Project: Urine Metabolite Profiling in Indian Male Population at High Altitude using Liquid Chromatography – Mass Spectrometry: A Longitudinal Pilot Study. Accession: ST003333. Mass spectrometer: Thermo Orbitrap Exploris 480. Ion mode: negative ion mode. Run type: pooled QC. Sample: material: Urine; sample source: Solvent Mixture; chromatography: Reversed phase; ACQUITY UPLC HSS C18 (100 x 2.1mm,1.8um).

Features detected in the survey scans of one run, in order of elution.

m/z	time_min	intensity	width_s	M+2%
304.085	4.73	3.6e6	6	-
331.102	4.73	2.6e6	5	-
208.061	4.73	2.5e6	4	-
226.071	4.73	2.3e6	4	-
227.103	4.73	2.3e6	6	-
329.087	4.73	2.2e6	4	-
335.097	4.74	1.3e7	5	-
346.059	4.74	5.1e6	4	-
203.092	4.74	3.8e6	5	-
303.017	4.74	3.5e6	6	-
229.071	4.74	2.4e6	5	-
551.226	4.74	2.3e6	3	-
227.055	4.74	2.0e6	5	-
197.045	4.74	1.9e6	5	-
189.076	4.76	1.2e7	3	-
510.072	4.76	3.8e6	4	-
250.968	4.76	3.4e6	5	-
263.022	4.76	1.8e6	5	-
454.091	4.78	1.3e7	4	-
519.107	4.78	1.2e7	4	-
497.125	4.78	9.3e6	4	-
249.058	4.78	5.1e6	4	-
391.123	4.78	3.6e6	19	-
217.017	4.78	3.5e6	7	-
606.148	4.78	3.5e6	4	-
422.057	4.78	3.3e6	5	-
270.041	4.78	3.1e6	6	-
258.097	4.78	2.7e6	5	-
275.022	4.78	2.7e6	6	-
461.176	4.78	2.6e6	10	-
624.194	4.78	2.2e6	6	-
327.071	4.78	2.0e6	5	-
337.055	4.79	8.8e6	5	-
586.122	4.79	8.4e6	4	-
280.085	4.79	3.8e6	5	-
604.168	4.79	3.4e6	4	-
626.211	4.79	3.2e6	5	-
517.094	4.79	2.0e6	5	-
168.066	4.79	1.9e6	6	-
334.095	4.79	1.8e6	5	-
